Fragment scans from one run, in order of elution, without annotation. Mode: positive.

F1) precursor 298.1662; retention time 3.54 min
BEGIN PEAKS
m/z = 83.055 | h = 60
m/z = 126.067 | h = 100
m/z = 127.070 | h = 9
m/z = 152.048 | h = 9
m/z = 166.067 | h = 18
m/z = 178.067 | h = 7
m/z = 180.084 | h = 7
m/z = 211.107 | h = 7
m/z = 212.113 | h = 7
m/z = 225.123 | h = 8
m/z = 271.131 | h = 7
m/z = 272.138 | h = 7
m/z = 285.149 | h = 21
m/z = 298.167 | h = 33
END PEAKS

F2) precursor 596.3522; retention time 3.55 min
BEGIN PEAKS
m/z = 166.065 | h = 35
m/z = 178.066 | h = 10
m/z = 180.082 | h = 15
m/z = 212.113 | h = 9
m/z = 213.121 | h = 10
m/z = 225.122 | h = 8
m/z = 272.138 | h = 11
m/z = 285.147 | h = 32
m/z = 344.163 | h = 14
m/z = 345.172 | h = 100
m/z = 346.175 | h = 43
m/z = 470.261 | h = 73
m/z = 471.265 | h = 45
m/z = 596.353 | h = 96
END PEAKS

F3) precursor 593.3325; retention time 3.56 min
BEGIN PEAKS
m/z = 166.065 | h = 35
m/z = 178.067 | h = 10
m/z = 180.082 | h = 15
m/z = 212.113 | h = 9
m/z = 213.121 | h = 12
m/z = 225.122 | h = 9
m/z = 271.130 | h = 8
m/z = 272.138 | h = 12
m/z = 285.147 | h = 36
m/z = 344.164 | h = 14
m/z = 345.172 | h = 100
m/z = 346.175 | h = 39
m/z = 470.261 | h = 70
m/z = 471.265 | h = 38
END PEAKS

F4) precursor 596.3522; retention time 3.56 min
BEGIN PEAKS
m/z = 166.065 | h = 34
m/z = 178.066 | h = 10
m/z = 180.082 | h = 14
m/z = 212.113 | h = 9
m/z = 213.121 | h = 11
m/z = 225.122 | h = 9
m/z = 272.138 | h = 12
m/z = 285.147 | h = 34
m/z = 344.163 | h = 11
m/z = 345.172 | h = 100
m/z = 346.175 | h = 42
m/z = 470.261 | h = 71
m/z = 471.265 | h = 44
m/z = 596.353 | h = 85
END PEAKS

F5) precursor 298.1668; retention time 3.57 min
BEGIN PEAKS
m/z = 83.055 | h = 61
m/z = 126.067 | h = 100
m/z = 127.069 | h = 7
m/z = 152.049 | h = 8
m/z = 166.066 | h = 24
m/z = 180.083 | h = 11
m/z = 211.107 | h = 12
m/z = 212.112 | h = 9
m/z = 213.123 | h = 10
m/z = 225.122 | h = 10
m/z = 226.129 | h = 6
m/z = 272.141 | h = 7
m/z = 285.148 | h = 14
m/z = 298.166 | h = 30
END PEAKS

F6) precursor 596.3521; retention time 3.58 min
BEGIN PEAKS
m/z = 166.065 | h = 29
m/z = 178.067 | h = 8
m/z = 180.082 | h = 12
m/z = 212.113 | h = 8
m/z = 213.121 | h = 9
m/z = 225.123 | h = 7
m/z = 272.138 | h = 10
m/z = 285.147 | h = 28
m/z = 344.163 | h = 10
m/z = 345.172 | h = 100
m/z = 346.175 | h = 38
m/z = 470.261 | h = 76
m/z = 471.265 | h = 41
m/z = 596.353 | h = 93
END PEAKS

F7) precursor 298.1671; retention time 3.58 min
BEGIN PEAKS
m/z = 83.055 | h = 44
m/z = 84.059 | h = 6
m/z = 126.067 | h = 100
m/z = 127.071 | h = 6
m/z = 152.049 | h = 5
m/z = 166.066 | h = 22
m/z = 178.065 | h = 5
m/z = 180.082 | h = 6
m/z = 211.105 | h = 5
m/z = 213.123 | h = 6
m/z = 225.125 | h = 8
m/z = 268.153 | h = 5
m/z = 285.148 | h = 17
m/z = 298.166 | h = 30
END PEAKS

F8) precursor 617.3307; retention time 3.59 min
BEGIN PEAKS
m/z = 148.050 | h = 3
m/z = 180.083 | h = 5
m/z = 190.065 | h = 6
m/z = 202.067 | h = 10
m/z = 315.158 | h = 7
m/z = 327.157 | h = 5
m/z = 367.154 | h = 6
m/z = 393.964 | h = 2
m/z = 492.245 | h = 16
m/z = 493.247 | h = 5
m/z = 540.009 | h = 3
m/z = 595.346 | h = 5
m/z = 596.353 | h = 4
m/z = 617.331 | h = 100
END PEAKS

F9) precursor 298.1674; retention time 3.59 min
BEGIN PEAKS
m/z = 83.055 | h = 69
m/z = 126.067 | h = 100
m/z = 127.072 | h = 14
m/z = 166.066 | h = 36
m/z = 180.085 | h = 9
m/z = 211.107 | h = 9
m/z = 212.112 | h = 6
m/z = 213.121 | h = 7
m/z = 225.122 | h = 14
m/z = 268.153 | h = 7
m/z = 272.137 | h = 8
m/z = 285.148 | h = 23
m/z = 286.150 | h = 6
m/z = 298.165 | h = 42
END PEAKS

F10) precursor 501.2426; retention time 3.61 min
BEGIN PEAKS
m/z = 86.067 | h = 3
m/z = 137.074 | h = 2
m/z = 162.067 | h = 2
m/z = 168.080 | h = 2
m/z = 180.081 | h = 4
m/z = 299.125 | h = 2
m/z = 305.180 | h = 2
m/z = 331.151 | h = 2
m/z = 375.146 | h = 3
m/z = 484.240 | h = 2
m/z = 498.173 | h = 2
m/z = 499.242 | h = 2
m/z = 499.300 | h = 2
m/z = 501.244 | h = 100
END PEAKS

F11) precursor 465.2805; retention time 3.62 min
BEGIN PEAKS
m/z = 111.054 | h = 22
m/z = 124.051 | h = 17
m/z = 160.057 | h = 21
m/z = 166.064 | h = 33
m/z = 180.083 | h = 22
m/z = 266.091 | h = 37
m/z = 294.088 | h = 54
m/z = 308.098 | h = 27
m/z = 389.229 | h = 17
m/z = 429.260 | h = 19
m/z = 433.193 | h = 100
m/z = 434.195 | h = 36
m/z = 447.271 | h = 18
m/z = 465.281 | h = 51
END PEAKS

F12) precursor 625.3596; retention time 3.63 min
BEGIN PEAKS
m/z = 180.082 | h = 8
m/z = 285.148 | h = 9
m/z = 301.143 | h = 11
m/z = 343.157 | h = 13
m/z = 344.164 | h = 35
m/z = 345.166 | h = 9
m/z = 468.245 | h = 65
m/z = 469.248 | h = 23
m/z = 593.333 | h = 98
m/z = 594.336 | h = 38
m/z = 595.338 | h = 7
m/z = 622.029 | h = 100
m/z = 623.034 | h = 31
m/z = 625.361 | h = 64
END PEAKS

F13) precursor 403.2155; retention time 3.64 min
BEGIN PEAKS
m/z = 83.056 | h = 41
m/z = 86.070 | h = 28
m/z = 126.067 | h = 68
m/z = 150.070 | h = 41
m/z = 166.065 | h = 60
m/z = 167.071 | h = 23
m/z = 180.083 | h = 52
m/z = 258.096 | h = 67
m/z = 259.106 | h = 77
m/z = 278.126 | h = 69
m/z = 383.188 | h = 46
m/z = 384.196 | h = 23
m/z = 401.207 | h = 25
m/z = 403.216 | h = 100
END PEAKS

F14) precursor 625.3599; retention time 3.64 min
BEGIN PEAKS
m/z = 180.083 | h = 8
m/z = 285.147 | h = 14
m/z = 301.142 | h = 14
m/z = 343.156 | h = 17
m/z = 344.163 | h = 41
m/z = 345.169 | h = 8
m/z = 468.245 | h = 73
m/z = 469.248 | h = 23
m/z = 593.333 | h = 100
m/z = 594.336 | h = 35
m/z = 595.340 | h = 9
m/z = 622.030 | h = 88
m/z = 623.031 | h = 30
m/z = 625.360 | h = 61
END PEAKS

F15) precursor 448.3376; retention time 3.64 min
BEGIN PEAKS
m/z = 128.046 | h = 14
m/z = 430.326 | h = 100
m/z = 431.329 | h = 41
m/z = 432.329 | h = 5
END PEAKS

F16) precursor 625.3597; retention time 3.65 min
BEGIN PEAKS
m/z = 180.084 | h = 10
m/z = 285.147 | h = 15
m/z = 301.144 | h = 12
m/z = 343.156 | h = 17
m/z = 344.164 | h = 45
m/z = 345.166 | h = 10
m/z = 468.245 | h = 74
m/z = 469.249 | h = 25
m/z = 593.333 | h = 100
m/z = 594.336 | h = 44
m/z = 595.339 | h = 10
m/z = 622.029 | h = 94
m/z = 623.033 | h = 32
m/z = 625.360 | h = 68
END PEAKS

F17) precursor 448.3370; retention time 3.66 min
BEGIN PEAKS
m/z = 128.046 | h = 11
m/z = 430.326 | h = 100
m/z = 431.330 | h = 29
m/z = 432.332 | h = 5
END PEAKS

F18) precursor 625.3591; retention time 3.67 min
BEGIN PEAKS
m/z = 180.083 | h = 10
m/z = 285.148 | h = 8
m/z = 301.143 | h = 9
m/z = 343.155 | h = 11
m/z = 344.163 | h = 25
m/z = 345.167 | h = 9
m/z = 468.245 | h = 37
m/z = 469.248 | h = 12
m/z = 540.008 | h = 6
m/z = 593.332 | h = 49
m/z = 594.333 | h = 19
m/z = 622.028 | h = 100
m/z = 623.034 | h = 26
m/z = 625.358 | h = 30
END PEAKS

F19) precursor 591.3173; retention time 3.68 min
BEGIN PEAKS
m/z = 166.066 | h = 5
m/z = 180.082 | h = 5
m/z = 225.123 | h = 5
m/z = 285.148 | h = 8
m/z = 299.164 | h = 100
m/z = 300.168 | h = 29
m/z = 345.172 | h = 30
m/z = 423.245 | h = 5
m/z = 470.261 | h = 27
m/z = 591.317 | h = 73
END PEAKS

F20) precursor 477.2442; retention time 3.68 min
BEGIN PEAKS
m/z = 99.017 | h = 10
m/z = 180.083 | h = 8
m/z = 187.093 | h = 6
m/z = 197.112 | h = 5
m/z = 205.109 | h = 5
m/z = 233.138 | h = 5
m/z = 239.130 | h = 5
m/z = 249.120 | h = 5
m/z = 267.129 | h = 6
m/z = 331.153 | h = 6
m/z = 459.232 | h = 100
m/z = 460.235 | h = 36
m/z = 461.241 | h = 10
m/z = 477.243 | h = 45
END PEAKS

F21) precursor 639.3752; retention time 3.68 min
BEGIN PEAKS
m/z = 180.083 | h = 41
m/z = 285.146 | h = 17
m/z = 301.145 | h = 16
m/z = 303.160 | h = 17
m/z = 343.156 | h = 17
m/z = 344.163 | h = 60
m/z = 345.165 | h = 20
m/z = 347.150 | h = 21
m/z = 468.245 | h = 99
m/z = 469.250 | h = 36
m/z = 593.332 | h = 100
m/z = 594.334 | h = 37
m/z = 637.321 | h = 11
m/z = 639.375 | h = 74
END PEAKS

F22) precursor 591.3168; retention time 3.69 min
BEGIN PEAKS
m/z = 225.123 | h = 4
m/z = 240.147 | h = 4
m/z = 285.147 | h = 4
m/z = 299.164 | h = 100
m/z = 300.168 | h = 25
m/z = 345.172 | h = 16
m/z = 423.246 | h = 5
m/z = 470.261 | h = 13
m/z = 591.318 | h = 67
END PEAKS

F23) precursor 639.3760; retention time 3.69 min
BEGIN PEAKS
m/z = 180.082 | h = 20
m/z = 245.112 | h = 7
m/z = 285.148 | h = 12
m/z = 301.144 | h = 17
m/z = 329.142 | h = 7
m/z = 343.156 | h = 22
m/z = 344.164 | h = 51
m/z = 345.168 | h = 15
m/z = 468.245 | h = 100
m/z = 469.250 | h = 30
m/z = 593.333 | h = 87
m/z = 594.339 | h = 36
m/z = 595.338 | h = 10
m/z = 639.378 | h = 63
END PEAKS

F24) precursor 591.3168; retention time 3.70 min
BEGIN PEAKS
m/z = 240.146 | h = 4
m/z = 299.164 | h = 100
m/z = 300.168 | h = 23
m/z = 345.172 | h = 14
m/z = 470.262 | h = 13
m/z = 591.317 | h = 48
END PEAKS

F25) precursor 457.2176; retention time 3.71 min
BEGIN PEAKS
m/z = 95.021 | h = 16
m/z = 227.164 | h = 17
m/z = 295.121 | h = 4
m/z = 307.196 | h = 5
m/z = 351.187 | h = 28
m/z = 352.191 | h = 7
m/z = 361.172 | h = 4
m/z = 369.198 | h = 13
m/z = 379.184 | h = 4
m/z = 381.162 | h = 8
m/z = 421.197 | h = 14
m/z = 439.207 | h = 17
m/z = 440.212 | h = 6
m/z = 457.219 | h = 100
END PEAKS

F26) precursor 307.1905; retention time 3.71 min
BEGIN PEAKS
m/z = 122.071 | h = 41
m/z = 126.067 | h = 6
m/z = 164.086 | h = 10
m/z = 182.099 | h = 100
m/z = 183.102 | h = 10
m/z = 247.166 | h = 20
m/z = 289.180 | h = 4
m/z = 307.191 | h = 43
END PEAKS

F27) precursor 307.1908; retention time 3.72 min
BEGIN PEAKS
m/z = 122.071 | h = 34
m/z = 126.067 | h = 6
m/z = 164.086 | h = 10
m/z = 182.099 | h = 100
m/z = 183.102 | h = 12
m/z = 247.167 | h = 22
m/z = 289.180 | h = 5
m/z = 307.192 | h = 54
END PEAKS

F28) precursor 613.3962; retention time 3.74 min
BEGIN PEAKS
m/z = 122.071 | h = 11
m/z = 164.086 | h = 5
m/z = 182.098 | h = 60
m/z = 183.102 | h = 7
m/z = 247.167 | h = 13
m/z = 307.191 | h = 100
m/z = 308.194 | h = 20
END PEAKS

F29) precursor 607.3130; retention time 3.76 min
BEGIN PEAKS
m/z = 124.051 | h = 6
m/z = 180.082 | h = 100
m/z = 181.087 | h = 9
m/z = 303.160 | h = 62
m/z = 304.165 | h = 11
m/z = 482.224 | h = 7
m/z = 607.314 | h = 14
END PEAKS

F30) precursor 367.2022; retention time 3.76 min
BEGIN PEAKS
m/z = 81.039 | h = 7
m/z = 83.056 | h = 3
m/z = 107.057 | h = 3
m/z = 133.080 | h = 3
m/z = 180.085 | h = 15
m/z = 185.115 | h = 3
m/z = 280.128 | h = 3
m/z = 309.144 | h = 3
m/z = 349.194 | h = 3
m/z = 350.222 | h = 4
m/z = 359.172 | h = 4
m/z = 365.189 | h = 8
m/z = 365.243 | h = 4
m/z = 367.201 | h = 100
END PEAKS

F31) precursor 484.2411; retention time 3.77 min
BEGIN PEAKS
m/z = 126.067 | h = 7
m/z = 180.084 | h = 16
m/z = 253.121 | h = 5
m/z = 271.132 | h = 11
m/z = 303.161 | h = 6
m/z = 331.155 | h = 14
m/z = 332.157 | h = 5
m/z = 359.153 | h = 100
m/z = 360.155 | h = 26
m/z = 383.342 | h = 12
m/z = 481.310 | h = 14
m/z = 482.224 | h = 14
m/z = 482.305 | h = 6
m/z = 484.242 | h = 50
END PEAKS

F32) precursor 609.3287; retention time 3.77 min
BEGIN PEAKS
m/z = 124.051 | h = 6
m/z = 164.050 | h = 5
m/z = 180.082 | h = 100
m/z = 181.086 | h = 13
m/z = 301.144 | h = 5
m/z = 303.161 | h = 62
m/z = 304.163 | h = 15
m/z = 305.170 | h = 6
m/z = 347.146 | h = 5
m/z = 482.231 | h = 7
m/z = 484.239 | h = 11
m/z = 607.265 | h = 4
m/z = 607.316 | h = 11
m/z = 609.329 | h = 30
END PEAKS

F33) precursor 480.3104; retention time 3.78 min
BEGIN PEAKS
m/z = 180.083 | h = 5
m/z = 271.132 | h = 4
m/z = 331.155 | h = 4
m/z = 359.152 | h = 26
m/z = 382.339 | h = 79
m/z = 383.343 | h = 23
m/z = 400.350 | h = 22
m/z = 401.355 | h = 7
m/z = 480.311 | h = 100
END PEAKS

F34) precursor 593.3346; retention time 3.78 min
BEGIN PEAKS
m/z = 166.065 | h = 15
m/z = 180.082 | h = 15
m/z = 225.123 | h = 12
m/z = 285.147 | h = 21
m/z = 299.164 | h = 51
m/z = 300.171 | h = 50
m/z = 301.177 | h = 10
m/z = 344.161 | h = 10
m/z = 345.171 | h = 100
m/z = 346.174 | h = 18
m/z = 425.264 | h = 10
m/z = 470.261 | h = 88
m/z = 471.264 | h = 20
m/z = 593.334 | h = 52
END PEAKS

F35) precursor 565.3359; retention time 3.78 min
BEGIN PEAKS
m/z = 180.083 | h = 43
m/z = 287.162 | h = 42
m/z = 315.160 | h = 65
m/z = 316.164 | h = 18
m/z = 394.205 | h = 16
m/z = 422.238 | h = 100
m/z = 423.243 | h = 47
m/z = 424.249 | h = 36
m/z = 440.246 | h = 30
m/z = 441.263 | h = 16
m/z = 547.326 | h = 65
m/z = 548.336 | h = 21
m/z = 563.355 | h = 91
m/z = 565.338 | h = 89
END PEAKS

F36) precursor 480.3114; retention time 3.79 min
BEGIN PEAKS
m/z = 180.083 | h = 6
m/z = 331.159 | h = 5
m/z = 359.152 | h = 18
m/z = 380.323 | h = 4
m/z = 382.340 | h = 68
m/z = 383.344 | h = 24
m/z = 384.344 | h = 3
m/z = 400.351 | h = 23
m/z = 401.354 | h = 4
m/z = 478.297 | h = 3
m/z = 480.311 | h = 100
END PEAKS

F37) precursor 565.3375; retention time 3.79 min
BEGIN PEAKS
m/z = 180.083 | h = 38
m/z = 255.136 | h = 22
m/z = 300.170 | h = 37
m/z = 315.161 | h = 34
m/z = 316.165 | h = 20
m/z = 422.238 | h = 100
m/z = 423.241 | h = 76
m/z = 424.254 | h = 29
m/z = 440.247 | h = 22
m/z = 441.257 | h = 29
m/z = 547.326 | h = 84
m/z = 548.333 | h = 45
m/z = 563.354 | h = 71
m/z = 565.339 | h = 95
END PEAKS

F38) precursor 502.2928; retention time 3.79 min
BEGIN PEAKS
m/z = 86.067 | h = 5
m/z = 151.015 | h = 4
m/z = 180.083 | h = 36
m/z = 293.177 | h = 8
m/z = 305.171 | h = 5
m/z = 345.174 | h = 9
m/z = 374.149 | h = 4
m/z = 375.147 | h = 7
m/z = 382.339 | h = 61
m/z = 383.343 | h = 14
m/z = 470.264 | h = 4
m/z = 500.246 | h = 4
m/z = 500.287 | h = 8
m/z = 502.292 | h = 100
END PEAKS

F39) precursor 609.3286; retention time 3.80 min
BEGIN PEAKS
m/z = 124.050 | h = 7
m/z = 164.050 | h = 7
m/z = 180.083 | h = 100
m/z = 181.087 | h = 11
m/z = 182.063 | h = 5
m/z = 287.126 | h = 8
m/z = 303.160 | h = 99
m/z = 304.163 | h = 19
m/z = 482.224 | h = 8
m/z = 484.241 | h = 16
m/z = 607.316 | h = 9
m/z = 609.328 | h = 24
END PEAKS

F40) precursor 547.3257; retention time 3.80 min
BEGIN PEAKS
m/z = 180.083 | h = 20
m/z = 213.121 | h = 6
m/z = 225.118 | h = 10
m/z = 239.138 | h = 11
m/z = 271.131 | h = 10
m/z = 272.138 | h = 21
m/z = 273.147 | h = 7
m/z = 297.148 | h = 25
m/z = 298.156 | h = 67
m/z = 299.160 | h = 12
m/z = 422.237 | h = 28
m/z = 423.243 | h = 12
m/z = 545.309 | h = 37
m/z = 547.328 | h = 100
END PEAKS

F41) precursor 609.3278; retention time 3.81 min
BEGIN PEAKS
m/z = 124.051 | h = 7
m/z = 164.049 | h = 8
m/z = 180.083 | h = 100
m/z = 181.087 | h = 12
m/z = 182.062 | h = 6
m/z = 287.127 | h = 5
m/z = 303.160 | h = 95
m/z = 304.163 | h = 18
m/z = 482.224 | h = 15
m/z = 483.229 | h = 4
m/z = 484.241 | h = 10
m/z = 607.313 | h = 14
m/z = 609.327 | h = 21
END PEAKS

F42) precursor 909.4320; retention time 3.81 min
BEGIN PEAKS
m/z = 136.058 | h = 5
m/z = 180.085 | h = 11
m/z = 215.121 | h = 9
m/z = 303.158 | h = 7
m/z = 506.199 | h = 5
m/z = 550.251 | h = 7
m/z = 564.270 | h = 5
m/z = 595.351 | h = 9
m/z = 596.353 | h = 6
m/z = 601.253 | h = 5
m/z = 615.272 | h = 6
m/z = 643.265 | h = 15
m/z = 644.261 | h = 7
m/z = 909.426 | h = 100
END PEAKS

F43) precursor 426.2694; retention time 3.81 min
BEGIN PEAKS
m/z = 122.073 | h = 14
m/z = 126.065 | h = 9
m/z = 150.069 | h = 6
m/z = 159.096 | h = 7
m/z = 168.081 | h = 6
m/z = 180.085 | h = 15
m/z = 197.114 | h = 5
m/z = 198.093 | h = 5
m/z = 293.185 | h = 5
m/z = 300.172 | h = 17
m/z = 301.180 | h = 67
m/z = 302.183 | h = 10
m/z = 351.078 | h = 6
m/z = 426.270 | h = 100
END PEAKS

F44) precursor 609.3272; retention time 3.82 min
BEGIN PEAKS
m/z = 124.051 | h = 5
m/z = 164.051 | h = 6
m/z = 180.083 | h = 100
m/z = 181.086 | h = 10
m/z = 182.061 | h = 5
m/z = 287.125 | h = 5
m/z = 303.160 | h = 99
m/z = 304.164 | h = 19
m/z = 482.226 | h = 13
m/z = 484.240 | h = 14
m/z = 607.313 | h = 15
m/z = 609.328 | h = 26
END PEAKS

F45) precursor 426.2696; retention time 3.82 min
BEGIN PEAKS
m/z = 122.073 | h = 8
m/z = 166.068 | h = 7
m/z = 168.081 | h = 18
m/z = 180.082 | h = 15
m/z = 198.092 | h = 6
m/z = 211.108 | h = 5
m/z = 227.138 | h = 8
m/z = 272.136 | h = 6
m/z = 300.171 | h = 7
m/z = 301.180 | h = 50
m/z = 302.182 | h = 14
m/z = 303.160 | h = 5
m/z = 389.263 | h = 6
m/z = 426.268 | h = 100
END PEAKS

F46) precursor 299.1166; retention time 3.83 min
BEGIN PEAKS
m/z = 83.056 | h = 20
m/z = 107.022 | h = 100
m/z = 108.018 | h = 16
m/z = 133.040 | h = 40
m/z = 133.076 | h = 16
m/z = 134.045 | h = 27
m/z = 145.040 | h = 19
m/z = 149.039 | h = 49
m/z = 159.060 | h = 42
m/z = 180.081 | h = 17
m/z = 263.091 | h = 23
m/z = 281.100 | h = 52
m/z = 297.172 | h = 21
m/z = 299.117 | h = 20
END PEAKS

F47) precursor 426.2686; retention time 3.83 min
BEGIN PEAKS
m/z = 126.069 | h = 6
m/z = 130.041 | h = 4
m/z = 177.033 | h = 3
m/z = 180.083 | h = 9
m/z = 213.120 | h = 3
m/z = 272.139 | h = 4
m/z = 293.175 | h = 7
m/z = 301.179 | h = 23
m/z = 302.183 | h = 7
m/z = 355.259 | h = 4
m/z = 371.254 | h = 3
m/z = 409.259 | h = 5
m/z = 424.266 | h = 4
m/z = 426.269 | h = 100
END PEAKS

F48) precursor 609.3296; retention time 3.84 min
BEGIN PEAKS
m/z = 164.050 | h = 5
m/z = 180.082 | h = 100
m/z = 181.085 | h = 11
m/z = 182.063 | h = 4
m/z = 287.127 | h = 6
m/z = 303.160 | h = 63
m/z = 304.162 | h = 11
m/z = 305.171 | h = 6
m/z = 482.225 | h = 8
m/z = 484.240 | h = 7
m/z = 607.322 | h = 6
m/z = 609.328 | h = 22
END PEAKS

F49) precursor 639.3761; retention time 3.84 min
BEGIN PEAKS
m/z = 180.082 | h = 19
m/z = 285.147 | h = 13
m/z = 301.143 | h = 12
m/z = 329.141 | h = 8
m/z = 343.158 | h = 22
m/z = 344.164 | h = 43
m/z = 345.169 | h = 15
m/z = 468.245 | h = 74
m/z = 469.249 | h = 21
m/z = 593.333 | h = 100
m/z = 594.339 | h = 40
m/z = 595.336 | h = 7
m/z = 637.317 | h = 7
m/z = 639.376 | h = 54
END PEAKS

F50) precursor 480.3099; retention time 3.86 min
BEGIN PEAKS
m/z = 382.340 | h = 100
m/z = 383.343 | h = 30
m/z = 480.311 | h = 24
END PEAKS

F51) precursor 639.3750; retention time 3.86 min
BEGIN PEAKS
m/z = 180.082 | h = 19
m/z = 283.130 | h = 6
m/z = 285.146 | h = 12
m/z = 301.145 | h = 12
m/z = 329.141 | h = 8
m/z = 343.156 | h = 22
m/z = 344.164 | h = 54
m/z = 345.168 | h = 12
m/z = 468.245 | h = 89
m/z = 469.250 | h = 26
m/z = 593.333 | h = 100
m/z = 594.336 | h = 34
m/z = 595.341 | h = 11
m/z = 639.373 | h = 43
END PEAKS

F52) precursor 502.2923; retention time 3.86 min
BEGIN PEAKS
m/z = 180.083 | h = 12
m/z = 210.059 | h = 13
m/z = 293.175 | h = 6
m/z = 305.173 | h = 4
m/z = 382.340 | h = 93
m/z = 383.342 | h = 33
m/z = 502.293 | h = 100
END PEAKS

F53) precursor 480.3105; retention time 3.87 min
BEGIN PEAKS
m/z = 382.340 | h = 100
m/z = 383.343 | h = 29
m/z = 384.345 | h = 5
m/z = 480.310 | h = 23
END PEAKS

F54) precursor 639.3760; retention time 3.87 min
BEGIN PEAKS
m/z = 180.083 | h = 25
m/z = 285.147 | h = 14
m/z = 301.143 | h = 12
m/z = 303.161 | h = 10
m/z = 329.141 | h = 10
m/z = 343.155 | h = 19
m/z = 344.164 | h = 63
m/z = 345.167 | h = 18
m/z = 468.245 | h = 77
m/z = 469.248 | h = 29
m/z = 593.333 | h = 100
m/z = 594.337 | h = 33
m/z = 595.343 | h = 13
m/z = 639.376 | h = 49
END PEAKS

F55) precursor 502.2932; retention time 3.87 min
BEGIN PEAKS
m/z = 180.081 | h = 15
m/z = 210.057 | h = 9
m/z = 382.340 | h = 100
m/z = 383.342 | h = 26
m/z = 384.347 | h = 4
m/z = 502.293 | h = 59
END PEAKS

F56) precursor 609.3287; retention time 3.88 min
BEGIN PEAKS
m/z = 124.050 | h = 7
m/z = 164.050 | h = 6
m/z = 180.082 | h = 100
m/z = 181.086 | h = 12
m/z = 182.061 | h = 5
m/z = 287.126 | h = 6
m/z = 303.159 | h = 85
m/z = 304.164 | h = 16
m/z = 305.174 | h = 6
m/z = 484.241 | h = 27
m/z = 485.244 | h = 9
m/z = 609.329 | h = 30
END PEAKS

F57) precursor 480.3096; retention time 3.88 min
BEGIN PEAKS
m/z = 382.339 | h = 100
m/z = 383.343 | h = 29
m/z = 480.313 | h = 21
END PEAKS

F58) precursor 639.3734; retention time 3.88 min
BEGIN PEAKS
m/z = 180.082 | h = 100
m/z = 181.086 | h = 16
m/z = 303.159 | h = 41
m/z = 343.154 | h = 21
m/z = 344.164 | h = 46
m/z = 345.168 | h = 13
m/z = 347.151 | h = 52
m/z = 348.152 | h = 13
m/z = 468.246 | h = 61
m/z = 469.249 | h = 20
m/z = 593.334 | h = 77
m/z = 594.334 | h = 29
m/z = 637.322 | h = 29
m/z = 639.372 | h = 36
END PEAKS

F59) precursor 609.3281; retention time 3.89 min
BEGIN PEAKS
m/z = 124.051 | h = 8
m/z = 164.050 | h = 6
m/z = 180.083 | h = 100
m/z = 181.086 | h = 13
m/z = 182.062 | h = 8
m/z = 287.126 | h = 8
m/z = 303.160 | h = 81
m/z = 304.162 | h = 17
m/z = 305.172 | h = 5
m/z = 484.241 | h = 27
m/z = 485.244 | h = 8
m/z = 609.329 | h = 30
END PEAKS

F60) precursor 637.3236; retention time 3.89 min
BEGIN PEAKS
m/z = 180.083 | h = 100
m/z = 181.086 | h = 9
m/z = 303.160 | h = 34
m/z = 343.156 | h = 16
m/z = 344.162 | h = 39
m/z = 345.141 | h = 8
m/z = 345.162 | h = 9
m/z = 347.150 | h = 55
m/z = 348.155 | h = 11
m/z = 468.245 | h = 41
m/z = 469.247 | h = 10
m/z = 593.331 | h = 30
m/z = 594.334 | h = 12
m/z = 637.322 | h = 23
END PEAKS

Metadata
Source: Homo sapiens
MS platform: maXis
Material: feces on swab
Treatment: storage in 95% ethanol
Dataset: 20200205 FecalKit LCMS Evaluation
